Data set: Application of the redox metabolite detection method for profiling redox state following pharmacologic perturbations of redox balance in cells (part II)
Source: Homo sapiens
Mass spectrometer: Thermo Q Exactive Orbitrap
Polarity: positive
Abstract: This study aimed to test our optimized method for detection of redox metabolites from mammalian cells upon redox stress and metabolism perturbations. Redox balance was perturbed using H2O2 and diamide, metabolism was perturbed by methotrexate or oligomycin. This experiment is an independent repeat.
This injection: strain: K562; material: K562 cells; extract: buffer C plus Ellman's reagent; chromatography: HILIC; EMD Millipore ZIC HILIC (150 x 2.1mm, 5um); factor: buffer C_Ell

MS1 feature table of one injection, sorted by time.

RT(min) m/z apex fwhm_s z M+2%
10.09 367.113 1.4e5 15 - -
10.09 328.011 1.4e5 239 - -
10.09 90.091 1.3e5 35 - -
10.09 174.039 1.2e5 11 - -
10.09 86.060 1.1e5 22 - -
10.09 166.086 1.0e5 37 - -
10.09 308.064 1.0e5 12 - -
10.13 216.014 1.1e6 17 - -
10.13 213.040 9.9e5 11 - -
10.13 445.060 9.9e5 13 - -
10.13 234.025 8.0e5 19 - -
10.13 212.032 6.3e5 11 - -
10.13 845.148 5.6e5 9 - -
10.13 656.096 5.3e5 11 - -
10.13 606.144 5.2e5 11 - -
10.13 195.017 4.8e5 11 - -
10.13 90.055 4.7e5 13 - -
10.13 290.020 4.4e5 13 - -
10.13 343.112 3.6e5 11 - -
10.13 212.030 2.7e5 9 - -
10.13 428.179 2.5e5 15 - -
10.13 377.098 2.5e5 11 - -
10.13 184.088 2.5e5 13 - -
10.13 760.583 2.4e5 37 - -
10.13 292.102 2.0e5 17 - -
10.13 212.125 1.6e5 9 - -
10.13 462.146 1.5e5 187 - -
10.13 396.164 1.3e5 13 - -
10.13 291.016 1.3e5 13 - -
10.13 315.058 1.2e5 9 - -
10.13 483.045 1.2e5 11 - -
10.13 450.005 1.2e5 11 - -
10.16 194.032 5.9e5 9 - -
10.16 168.065 4.0e5 15 - -
10.16 325.101 3.4e5 9 - -
10.16 257.042 3.3e5 15 - -
10.16 300.084 3.0e5 13 - -
10.16 405.068 2.8e5 9 - -
10.16 867.129 2.6e5 11 - -
10.16 112.050 2.5e5 19 - -
10.16 572.066 2.2e5 13 - -
10.16 757.087 2.2e5 15 - -
10.16 279.158 2.2e5 534 - -
10.16 123.979 1.7e5 9 - -
10.16 184.100 1.6e5 6 - -
10.16 192.032 1.3e5 17 - -
10.16 136.048 1.2e5 24 - -
10.16 391.284 9.5e4 196 - -
10.16 400.243 6.5e4 9 - -
10.20 615.153 1.0e6 13 - -
10.20 405.009 9.6e5 15 - -
10.20 616.044 7.4e5 13 1 -
10.20 205.082 6.1e5 13 - -
10.20 415.122 3.6e5 11 - -
10.20 625.114 2.8e5 15 - -
10.20 274.092 2.7e5 11 - -
10.20 325.042 2.1e5 13 - -
10.20 113.107 1.1e5 150 - -
10.20 127.039 8.7e4 11 - -
10.20 104.135 7.8e4 19 - -
10.24 324.058 1.1e6 15 1 -
10.24 144.065 6.5e5 17 - -
10.24 422.035 6.3e5 15 - -
10.24 841.104 5.7e5 13 1 -
10.24 166.071 5.2e5 22 - -
10.24 104.110 3.0e5 22 - -
10.24 104.103 2.7e5 9 - -
10.24 264.047 2.2e5 24 - -
10.24 105.104 1.8e5 19 - -
10.24 234.185 1.4e5 237 - -
10.24 141.018 9.7e4 13 - -
10.24 120.056 8.6e4 37 - -
10.27 239.031 4.6e5 13 - -
10.27 144.982 3.4e5 167 - -
10.27 616.156 2.6e5 17 - -
10.27 791.153 2.4e5 22 - -
10.27 126.055 1.9e5 17 - -
10.27 404.022 1.7e5 9 - -
10.27 146.980 1.6e5 154 - -
10.27 653.145 1.5e5 11 - -
10.27 863.085 1.5e5 11 - -
10.27 646.035 1.4e5 13 - -
10.27 175.082 1.4e5 11 - -
10.27 637.135 1.2e5 13 - -
10.27 664.115 1.1e5 28 - -
10.27 388.181 9.8e4 11 - -
10.27 163.075 7.5e4 39 - -
10.31 260.052 4.3e5 13 - -
10.31 360.149 4.2e5 24 - -
10.31 171.005 2.4e5 11 - -
10.31 228.195 2.0e5 220 - -
10.31 262.038 1.8e5 15 - -
10.31 421.335 1.2e5 128 - -
10.31 180.086 1.2e5 56 - -
10.31 237.996 1.2e5 17 - -
10.31 214.969 8.7e4 9 - -
10.31 174.992 6.5e4 22 - -
10.31 786.599 6.0e4 11 - -
10.31 102.091 5.4e4 9 - -
10.34 144.048 9.7e5 15 - -
10.34 652.052 3.3e5 13 - -
10.34 191.066 2.8e5 17 - -
10.34 171.138 1.8e5 521 - -
10.34 420.318 1.6e5 248 - -
10.34 813.135 1.1e5 9 - -
10.34 428.275 1.1e5 148 - -
10.34 282.034 1.0e5 9 - -
10.34 125.090 9.1e4 120 - -
10.34 210.196 6.8e4 13 - -
10.38 255.064 7.0e5 11 - -
10.38 149.023 6.1e5 536 - -
10.38 365.105 2.7e5 15 - -
10.38 492.008 2.5e5 24 - -
10.38 868.137 2.3e5 15 1 -
10.38 123.040 1.8e5 43 - -
10.38 450.018 1.3e5 30 - -
10.38 277.046 1.3e5 9 - -
10.38 277.150 1.1e5 9 - -
10.38 283.122 1.1e5 28 - -
10.38 340.027 9.0e4 13 - -
10.38 318.129 8.1e4 9 - -
10.38 300.201 6.5e4 17 - -
10.38 528.054 6.4e4 9 - -
10.38 286.103 6.3e4 17 - -
10.38 452.066 5.9e4 9 - -
10.38 100.039 5.6e4 13 - -
10.42 158.165 3.4e5 20 - -
10.42 104.111 1.5e5 20 - -
10.42 175.119 1.5e5 15 - -
10.42 122.096 1.2e5 139 - -
10.42 112.112 1.2e5 11 - -
10.42 72.081 1.0e5 20 - -
10.42 251.185 1.0e5 30 - -
10.42 513.976 9.6e4 13 - -
10.42 228.037 8.2e4 13 - -
10.42 156.987 7.7e4 9 - -
10.42 204.134 7.0e4 9 - -
10.42 303.177 6.3e4 11 - -
10.42 476.199 5.3e4 9 - -
10.45 144.048 1.0e6 11 - -
10.45 263.013 8.7e5 13 - -
10.45 157.080 7.5e5 22 1 -
10.45 165.088 4.2e5 20 - -
10.45 129.139 3.6e5 13 - -
10.45 235.092 3.1e5 17 - -
10.45 349.054 2.4e5 13 - -
10.45 255.008 1.9e5 13 - -
10.45 231.026 1.7e5 15 - -
10.45 730.237 1.3e5 11 - -
10.45 278.986 1.2e5 9 - -
10.45 258.662 1.1e5 22 - -
10.45 250.092 1.1e5 63 - -
10.45 349.135 9.5e4 11 - -
10.45 139.050 9.1e4 207 - -
10.45 297.084 9.1e4 11 - -
10.45 174.998 8.9e4 11 - -
10.45 137.046 8.6e4 11 - -
10.45 250.051 8.2e4 9 - -
10.45 139.098 7.9e4 26 - -
10.45 284.994 7.1e4 9 - -
10.45 436.074 7.1e4 11 - -
10.45 235.056 6.0e4 9 - -
10.45 118.079 5.7e4 9 - -
10.45 89.107 5.6e4 9 - -
10.49 232.140 3.9e5 11 - -
10.49 234.077 3.3e5 17 - -
10.49 187.071 1.6e5 13 - -
10.49 293.084 1.4e5 9 - -
10.49 157.074 1.4e5 20 - -
10.49 139.123 1.4e5 159 - -
10.49 318.202 1.1e5 13 - -
10.49 274.990 9.7e4 13 - -
10.49 233.042 9.6e4 9 - -
10.49 267.118 9.2e4 22 - -
10.49 129.066 7.7e4 22 - -
10.49 448.363 7.3e4 35 - -
10.49 156.070 7.3e4 13 - -
10.49 184.180 6.8e4 26 - -
10.49 151.112 5.7e4 17 - -
10.52 142.026 3.0e5 15 - -
10.52 276.155 2.3e5 13 - -
10.52 241.048 1.7e5 13 - -
10.52 231.011 1.6e5 13 - -
10.52 164.008 1.2e5 13 - -
10.52 261.119 8.1e4 11 - -
10.52 372.065 7.4e4 22 - -
10.52 358.233 6.8e4 20 - -
10.56 253.008 3.5e5 20 - -
10.56 287.052 1.6e5 13 - -
10.56 233.026 1.4e5 17 - -
10.56 285.200 1.2e5 26 - -
10.56 304.031 1.1e5 11 - -
10.56 213.015 1.0e5 15 - -
10.56 431.384 8.8e4 22 - -
10.56 357.282 5.2e4 9 - -
10.56 155.107 4.8e4 15 - -
10.60 338.076 5.2e5 13 1 -
10.60 262.103 3.7e5 37 - -
10.60 243.097 1.7e5 15 - -
10.60 276.084 1.5e5 9 - -
10.60 314.074 1.4e5 15 - -
10.60 237.108 7.4e4 15 - -
10.60 172.170 7.4e4 35 - -
10.63 338.341 5.3e5 355 - -
10.63 221.076 4.3e5 17 - -
10.63 262.906 2.3e5 13 - -
10.63 261.108 2.1e5 15 - -
10.63 436.865 1.8e5 13 - -
10.63 97.028 1.4e5 22 - -
10.63 358.875 1.3e5 11 - -
10.63 332.884 1.2e5 13 - -
10.63 203.006 1.1e5 26 - -
10.63 482.805 1.1e5 9 - -
10.63 275.934 7.3e4 13 - -
10.63 278.909 7.0e4 11 - -
10.63 187.079 6.8e4 11 - -
10.63 373.911 6.7e4 13 - -
10.63 360.883 6.1e4 11 - -
10.67 438.842 9.2e5 11 - -
10.67 142.948 5.8e5 17 - -
10.67 138.055 5.2e5 15 - -
10.67 430.861 4.7e5 15 - -
10.67 500.023 3.6e5 17 - -
10.67 460.824 3.6e5 11 - -
10.67 414.884 3.5e5 13 - -
10.67 336.893 3.2e5 13 - -
10.67 144.065 3.1e5 22 - -
10.67 218.124 2.9e5 15 - -
10.67 212.032 2.1e5 15 - -
10.67 240.924 1.9e5 15 - -
10.67 145.049 1.7e5 19 - -
10.67 452.843 1.6e5 13 - -
10.67 256.927 1.5e5 15 - -
10.67 504.963 1.2e5 11 - -
10.67 528.839 1.2e5 11 - -
10.67 433.887 1.2e5 13 - -
10.67 658.740 1.2e5 9 - -
10.67 305.000 1.1e5 13 - -
10.67 550.821 1.0e5 9 - -
10.67 402.977 1.0e5 13 - -
10.67 278.063 9.3e4 15 - -
10.67 700.918 8.6e4 9 - -
10.67 120.966 8.3e4 11 - -
10.67 338.901 7.9e4 9 - -
10.67 602.941 7.1e4 9 - -
10.67 220.133 6.4e4 28 - -
10.67 252.024 6.3e4 15 - -
10.67 332.330 6.0e4 17 - -
10.71 136.062 1.1e6 13 - -
10.71 416.860 8.9e5 11 - -
10.71 306.094 4.2e5 22 - -
10.71 209.059 4.0e5 15 - -
10.71 184.081 3.7e5 26 - -
10.71 482.996 3.7e5 17 - -
10.71 288.084 2.2e5 11 - -
10.71 230.042 2.2e5 26 - -
10.71 638.926 1.6e5 9 - -
10.71 260.052 1.4e5 17 - -
10.71 339.344 1.3e5 239 - -
10.71 660.909 1.2e5 9 - -
10.71 376.971 1.0e5 9 - -
10.71 177.958 9.9e4 41 - -
10.71 382.959 9.6e4 11 - -
10.71 267.038 9.2e4 9 - -
10.74 245.056 1.1e6 11 - -
10.74 190.107 5.1e5 152 - -
10.74 109.028 5.1e5 15 - -
10.74 176.961 3.8e5 15 - -
10.74 132.065 3.3e5 65 - -
10.74 357.055 2.9e5 11 - -
10.74 174.039 2.5e5 24 - -
10.74 102.128 2.2e5 161 - -
10.74 134.027 2.0e5 13 - -
10.74 196.961 1.6e5 11 - -
10.74 132.102 1.5e5 109 - -
10.74 207.005 1.3e5 15 - -
10.74 252.997 1.2e5 82 - -
10.74 290.145 1.0e5 13 - -
10.74 205.086 9.4e4 28 - -
10.74 291.640 8.5e4 24 - -
10.74 88.021 8.2e4 9 - -
10.74 293.097 8.2e4 28 - -
10.74 160.042 8.0e4 15 - -
10.74 261.242 6.8e4 9 - -
10.74 131.162 6.7e4 30 - -
10.74 265.179 6.7e4 13 - -
10.74 431.383 6.6e4 9 - -
10.74 176.103 6.0e4 11 - -
10.74 172.097 5.6e4 28 - -
10.78 239.139 9.7e5 523 1 -
10.78 98.984 8.8e5 15 - -
10.78 248.087 7.4e5 17 - -
10.78 184.065 5.2e5 35 - -
10.78 184.048 5.1e5 13 - -
10.78 171.005 3.0e5 11 - -
10.78 170.058 2.9e5 28 - -
10.78 271.041 2.5e5 13 - -
10.78 475.095 2.4e5 19 - -
10.78 192.050 2.4e5 43 - -
10.78 194.117 2.2e5 215 - -
10.78 240.026 2.0e5 11 - -
10.78 278.994 1.6e5 11 - -
10.78 192.987 1.3e5 11 - -
10.78 667.121 1.2e5 15 - -
10.78 184.139 1.1e5 24 - -
10.78 157.074 9.7e4 15 - -
10.78 163.060 9.3e4 9 - -
10.78 260.196 8.5e4 11 - -
10.78 298.992 8.4e4 13 - -
10.78 280.066 8.4e4 11 - -
10.78 142.050 8.1e4 9 - -
10.78 136.931 7.4e4 37 - -
10.78 154.086 6.3e4 33 - -
10.78 178.122 5.5e4 15 - -
10.81 529.986 1.0e6 9 - -
10.81 181.070 5.6e5 9 - -
10.81 184.082 4.1e5 17 - -
10.81 389.131 3.5e5 13 - -
10.81 133.061 3.0e5 13 - -
10.81 313.029 2.7e5 17 - -
10.81 730.069 2.5e5 11 - -
10.81 747.907 2.2e5 26 - -
10.81 231.011 2.0e5 13 - -
10.81 233.113 1.9e5 11 - -
10.81 210.061 1.9e5 35 - -
10.81 127.039 1.7e5 22 - -
10.81 158.154 1.7e5 532 - -
10.81 184.085 1.5e5 17 - -
10.81 141.018 1.3e5 26 - -
10.81 237.196 1.2e5 226 - -
10.81 610.183 1.1e5 133 - -
10.81 334.089 9.9e4 26 - -
10.81 250.055 9.5e4 15 - -
10.81 248.031 9.3e4 11 - -
10.81 148.080 9.1e4 52 - -
10.81 346.040 8.4e4 9 - -
10.81 74.060 8.4e4 45 - -
10.81 233.026 8.1e4 9 - -
10.81 262.139 8.1e4 9 - -
10.81 295.149 7.8e4 11 - -
10.81 208.045 7.3e4 32 - -
10.81 174.992 5.3e4 37 - -
10.85 725.925 1.0e6 19 1 21
10.85 324.058 9.7e5 15 1 -
10.85 244.078 8.3e5 11 - -
10.85 261.036 7.5e5 13 - -
10.85 120.065 5.7e5 17 - -
10.85 741.902 3.8e5 19 - -
10.85 360.139 3.1e5 13 - -
10.85 247.047 3.0e5 17 - -
10.85 368.063 2.9e5 22 - -
10.85 768.030 2.7e5 6 - -
10.85 225.015 2.2e5 13 - -
10.85 156.042 1.4e5 6 - -
10.85 772.485 1.4e5 13 2 -
10.85 212.104 1.3e5 15 - -
10.85 213.094 1.2e5 41 - -
10.85 86.060 1.2e5 74 - -
10.85 190.034 9.4e4 22 - -
10.85 316.994 7.5e4 9 - -
10.85 184.101 6.3e4 9 - -
10.85 364.099 4.8e4 13 - -
10.89 137.065 3.8e5 15 - -
10.89 260.043 3.1e5 13 - -
10.89 396.091 2.8e5 11 - -
10.89 726.011 2.7e5 11 - -
10.89 226.128 2.2e5 15 - -
10.89 187.126 1.8e5 517 - -
10.89 719.089 1.6e5 11 - -
10.89 277.055 1.5e5 13 - -
10.89 112.050 1.3e5 19 - -
10.89 954.061 1.3e5 11 - -
10.89 560.925 1.3e5 15 - -
10.89 237.015 1.2e5 13 - -
10.89 137.059 1.2e5 15 - -
10.89 244.066 1.1e5 11 - -
10.89 119.035 1.1e5 15 - -
10.89 783.474 1.0e5 9 - -
10.89 301.070 1.0e5 11 - -
10.89 567.969 1.0e5 24 - -
10.89 205.154 9.7e4 11 - -
10.89 808.010 9.1e4 9 - -
10.89 150.055 8.3e4 17 - -
10.89 304.161 7.5e4 17 - -
10.89 120.056 6.7e4 155 - -
10.89 308.090 6.6e4 15 - -
10.92 397.164 1.1e6 30 1 -
10.92 545.949 5.9e5 17 1 -
10.92 205.082 3.1e5 19 - -
10.92 643.925 2.4e5 22 - -
10.92 322.113 1.6e5 15 - -
10.92 426.101 1.4e5 9 - -
10.92 691.067 1.2e5 15 - -
10.92 219.005 1.2e5 15 - -
10.92 410.122 1.1e5 17 - -
10.92 576.408 8.5e4 11 - -
10.92 126.999 8.5e4 17 - -
10.92 276.155 7.6e4 11 - -
10.96 546.999 3.7e5 17 - -
10.96 97.991 2.5e5 22 - -
